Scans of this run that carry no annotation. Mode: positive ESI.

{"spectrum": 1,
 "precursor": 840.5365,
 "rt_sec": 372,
 "ions": [[840.5369, 100], [839.0108, 1], [838.5041, 3], [838.0028, 6], [837.5762, 2], [837.5009, 8], [836.5771, 2], [639.3533, 2], [229.2061, 1], [228.2041, 2], [227.2010, 4], [89.0590, 2]]}

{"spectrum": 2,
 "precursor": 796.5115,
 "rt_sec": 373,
 "ions": [[796.5115, 100], [794.4797, 2], [793.9781, 3], [793.5624, 1], [793.4763, 4], [792.5599, 3], [595.3295, 2], [228.2024, 2], [227.2000, 2], [133.0863, 2]]}

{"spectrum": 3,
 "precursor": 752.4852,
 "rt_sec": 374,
 "ions": [[752.4852, 100], [750.4523, 1], [749.9536, 3], [749.4504, 2], [551.3054, 2], [228.2046, 2], [227.2010, 2], [133.0854, 2]]}

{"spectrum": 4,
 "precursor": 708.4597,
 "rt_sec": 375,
 "ions": [[708.4597, 100], [705.4211, 1], [507.2788, 3], [228.2050, 1], [133.0862, 2]]}

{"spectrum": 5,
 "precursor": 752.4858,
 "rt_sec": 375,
 "ions": [[752.4861, 100], [749.9512, 1], [551.3068, 3], [360.2975, 6], [359.2954, 23], [341.2836, 2], [249.1880, 1], [228.2055, 2], [227.2018, 3], [195.1386, 1], [149.1313, 2]]}

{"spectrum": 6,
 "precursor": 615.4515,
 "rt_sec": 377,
 "ions": [[615.4515, 14], [598.4247, 4], [597.4221, 14], [553.3925, 1], [419.2263, 2], [229.2074, 2], [228.2042, 16], [227.2010, 100], [177.1124, 2], [133.0860, 5], [89.0594, 5]]}

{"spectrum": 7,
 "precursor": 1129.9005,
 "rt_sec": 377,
 "ions": [[755.6105, 4], [754.6077, 14], [753.6049, 27], [736.5983, 3], [735.5950, 6], [361.3013, 3], [360.2992, 27], [359.2956, 100], [342.2888, 3], [341.2845, 11], [323.2747, 5], [277.2171, 2], [263.2014, 4], [249.1847, 5], [245.2278, 2], [235.1701, 2], [223.1704, 2], [217.1957, 2], [209.1540, 4], [203.1803, 2], [195.1388, 5], [191.1801, 2], [181.1228, 2], [177.1637, 3], [169.1225, 3], [163.1487, 3], [149.1333, 4], [135.1168, 2]]}

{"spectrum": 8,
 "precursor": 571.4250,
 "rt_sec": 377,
 "ions": [[571.4247, 7], [554.3983, 4], [553.3958, 12], [375.1999, 1], [229.2076, 2], [228.2045, 16], [227.2011, 100], [177.1128, 2], [133.0859, 4], [89.0593, 4]]}

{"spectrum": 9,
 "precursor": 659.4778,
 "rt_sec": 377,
 "ions": [[659.4779, 14], [642.4517, 3], [641.4470, 9], [597.4214, 2], [463.2488, 1], [229.2063, 2], [228.2048, 17], [227.2009, 100], [177.1136, 2], [133.0859, 5], [89.0596, 5]]}

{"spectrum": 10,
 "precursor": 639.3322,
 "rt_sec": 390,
 "ions": [[639.3358, 100], [637.3571, 15], [636.3410, 2], [580.3211, 7], [579.3140, 20], [578.3393, 2], [577.3367, 2], [520.3000, 2], [519.2932, 12], [460.2772, 2], [459.2725, 6], [400.2500, 2], [399.2548, 2], [357.2321, 3], [339.2201, 3], [317.2455, 2], [258.2281, 3], [257.2268, 3], [227.2023, 3], [187.1451, 2], [177.1105, 2], [173.1336, 2], [149.1317, 2], [135.1181, 2], [133.1038, 2], [133.0836, 4], [131.0833, 2], [81.0703, 2]]}

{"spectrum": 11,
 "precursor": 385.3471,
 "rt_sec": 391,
 "ions": [[385.3492, 100], [383.2330, 18], [367.3316, 18], [283.2490, 9], [260.2458, 13], [245.2226, 11], [243.2087, 14], [221.1902, 17], [215.1772, 16], [214.8778, 11], [205.1942, 23], [201.1623, 9], [177.1653, 15], [173.1244, 9], [161.1360, 13], [154.9780, 12], [151.1465, 15], [146.0916, 11], [135.1165, 20], [121.1002, 11], [114.0527, 16], [105.0705, 9], [101.0736, 10], [95.0831, 25], [95.0141, 9], [93.0681, 9], [83.0844, 15], [81.0635, 12]]}

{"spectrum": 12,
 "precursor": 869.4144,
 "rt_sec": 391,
 "ions": [[869.4167, 100], [867.5549, 9], [867.4299, 46], [866.5690, 6], [865.5349, 8], [865.4355, 8], [853.5606, 4], [810.4180, 5], [809.4069, 12], [808.4344, 6], [750.3855, 5], [749.3745, 5], [747.4052, 4], [629.3220, 5], [593.3328, 5], [572.2740, 5], [567.3239, 5], [511.2949, 4], [456.3351, 6], [455.3275, 5], [428.2726, 4], [397.7489, 4], [307.2438, 10], [303.2302, 11], [169.0996, 6], [159.1057, 9], [133.1025, 5], [89.0574, 6]]}

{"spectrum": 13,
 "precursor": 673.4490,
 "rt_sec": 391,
 "ions": [[673.4472, 100], [671.5021, 5], [671.4374, 8], [670.9409, 5], [670.4991, 9], [670.3318, 7], [669.9373, 5], [601.8428, 4], [451.2319, 4], [375.1885, 4], [333.7177, 5], [327.2885, 4], [326.2713, 4], [283.2657, 6], [259.2049, 4], [227.2014, 4], [223.1651, 4], [221.1412, 6], [211.1047, 4], [185.0620, 4], [177.1654, 4], [161.1248, 6], [133.0843, 15], [122.0691, 5], [121.1043, 4], [88.0369, 4], [87.0455, 7], [85.1002, 4]]}

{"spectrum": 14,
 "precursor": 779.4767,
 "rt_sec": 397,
 "ions": [[779.4788, 100], [777.5003, 12], [777.4233, 2], [776.5237, 6], [775.5218, 10], [775.4873, 7], [752.4415, 2], [728.2166, 2], [721.3812, 2], [675.0776, 2], [663.3915, 4], [661.3995, 3], [661.3494, 3], [543.3214, 2], [485.3797, 4], [484.3603, 3], [483.3333, 4], [392.7527, 2], [387.4168, 3], [344.2157, 2], [339.1429, 2], [325.2776, 4], [228.2051, 5], [227.2006, 17], [218.1219, 2], [161.1309, 2], [133.0963, 3], [89.0578, 4]]}

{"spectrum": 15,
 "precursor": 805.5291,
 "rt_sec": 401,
 "ions": [[805.5302, 100], [804.0206, 2], [803.4854, 5], [802.5567, 2], [802.4949, 2], [801.5754, 5], [751.4049, 3], [729.4036, 3], [644.6786, 2], [629.3580, 2], [551.3046, 3], [449.2931, 2], [442.3089, 2], [430.3070, 2], [369.2776, 4], [309.2581, 3], [308.2720, 2], [243.1500, 4], [227.2031, 3], [199.1496, 3], [183.1387, 2], [175.1479, 2], [159.1177, 2], [146.0949, 2], [133.0863, 4], [121.0658, 2], [105.0687, 2], [89.0575, 4]]}

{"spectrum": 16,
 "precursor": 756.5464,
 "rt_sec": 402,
 "ions": [[756.5488, 54], [754.4084, 55], [753.4067, 100], [753.3293, 5], [753.1523, 5], [695.3903, 10], [694.3837, 19], [693.3774, 31], [634.3772, 6], [633.3613, 18], [574.3429, 9], [573.3397, 11], [551.2979, 5], [513.3172, 8], [453.2992, 7], [330.2349, 5], [326.2804, 9], [325.2775, 21], [307.2632, 40], [221.1357, 6], [199.1272, 6], [175.1364, 5], [159.1161, 4], [137.1345, 4], [133.0868, 14], [121.1006, 5], [102.0685, 6], [89.0608, 18]]}

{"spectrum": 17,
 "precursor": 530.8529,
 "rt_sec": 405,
 "ions": [[530.8510, 10], [529.3002, 52], [529.2433, 2], [528.8790, 3], [528.3138, 3], [523.3448, 2], [522.8449, 4], [522.3453, 6], [511.3971, 2], [511.2508, 2], [458.2968, 2], [457.2764, 4], [315.2132, 3], [265.1577, 2], [257.2365, 3], [256.2344, 14], [255.2325, 100], [232.1298, 5], [227.1989, 3], [221.1378, 2], [211.2001, 2], [210.1209, 3], [177.1114, 10], [147.1206, 2], [133.0844, 13], [131.0687, 3], [105.0692, 2], [89.0582, 14]]}

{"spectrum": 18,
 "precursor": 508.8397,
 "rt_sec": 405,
 "ions": [[508.8460, 4], [507.2839, 8], [506.3080, 2], [500.8323, 6], [500.3396, 2], [494.3420, 2], [491.3776, 2], [465.3419, 2], [427.3237, 2], [359.2582, 2], [327.2354, 2], [309.1886, 2], [257.2380, 3], [256.2350, 17], [255.2325, 100], [232.1307, 3], [228.2048, 9], [227.2004, 64], [221.1358, 4], [199.1259, 2], [188.0988, 2], [177.1116, 3], [144.0836, 2], [133.0865, 10], [117.0906, 2], [109.1027, 3], [89.0586, 11], [85.1036, 4]]}

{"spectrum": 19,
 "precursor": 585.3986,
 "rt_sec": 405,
 "ions": [[585.3960, 100], [583.3865, 4], [583.3369, 9], [582.8662, 4], [582.3380, 18], [581.8969, 2], [566.1217, 2], [558.7991, 2], [523.3099, 2], [522.3129, 6], [462.2958, 6], [461.2823, 2], [433.5080, 2], [405.3151, 2], [387.3389, 2], [310.2812, 2], [310.0478, 2], [307.2698, 2], [256.2308, 2], [255.2307, 6], [228.2092, 3], [227.2038, 13], [210.1176, 3], [201.1674, 2], [133.0846, 7], [123.1168, 2], [121.0991, 2], [81.0720, 2]]}

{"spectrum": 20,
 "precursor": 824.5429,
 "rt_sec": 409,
 "ions": [[824.5426, 100], [820.5883, 2], [595.3306, 2], [257.2371, 1], [256.2354, 3], [255.2339, 3]]}

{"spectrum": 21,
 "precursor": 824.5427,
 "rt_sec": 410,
 "ions": [[824.5429, 100], [820.5902, 2], [595.3326, 2], [257.2381, 1], [256.2368, 3], [255.2323, 4]]}

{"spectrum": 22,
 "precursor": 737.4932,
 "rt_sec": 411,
 "ions": [[737.4944, 10], [735.4874, 100], [507.2787, 1]]}

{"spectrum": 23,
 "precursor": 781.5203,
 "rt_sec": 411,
 "ions": [[781.5198, 10], [779.5136, 100], [551.3022, 1]]}

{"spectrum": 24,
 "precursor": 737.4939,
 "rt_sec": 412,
 "ions": [[737.4926, 11], [735.4873, 100], [507.2789, 1]]}

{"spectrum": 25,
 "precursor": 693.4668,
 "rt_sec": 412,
 "ions": [[693.4666, 11], [691.4612, 100], [463.2520, 2]]}

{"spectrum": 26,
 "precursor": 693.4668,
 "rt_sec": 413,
 "ions": [[693.4675, 10], [691.4612, 100], [463.2534, 1]]}

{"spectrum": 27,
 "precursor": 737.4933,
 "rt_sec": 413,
 "ions": [[737.4933, 12], [735.4876, 100], [507.2779, 1]]}

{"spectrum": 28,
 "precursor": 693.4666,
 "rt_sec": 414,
 "ions": [[693.4672, 10], [691.4612, 100], [463.2515, 1]]}

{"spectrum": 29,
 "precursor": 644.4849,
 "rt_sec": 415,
 "ions": [[644.4872, 3], [642.4791, 37], [626.4569, 4], [625.4525, 12], [419.2259, 2], [257.2394, 2], [256.2355, 18], [255.2324, 100], [177.1127, 2], [133.0857, 5], [89.0593, 5]]}

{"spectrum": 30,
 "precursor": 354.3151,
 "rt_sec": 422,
 "ions": [[354.3188, 75], [352.3132, 7], [349.3148, 10], [336.2263, 6], [335.3016, 5], [332.3060, 30], [331.3040, 100], [323.3273, 6], [314.2939, 17], [313.2945, 30], [304.2807, 6], [261.1880, 10], [249.1895, 6], [247.0510, 6], [237.2367, 6], [227.2175, 6], [182.1972, 7], [155.1414, 5], [149.0984, 12], [131.0882, 26], [129.0737, 6], [117.0768, 12], [99.0607, 21], [97.1044, 6], [95.0146, 14], [93.0348, 6], [79.0200, 7], [75.0267, 13]]}

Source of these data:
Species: Homo sapiens
Instrument: maXis impact HD
Material: stool (fecal swab)
Extract: 90% ethanol-water
Method: reverse-phase C18 LC-MS, maXis Impact HD qTOF
Project: American Gut Phase 1 - Metabolomics
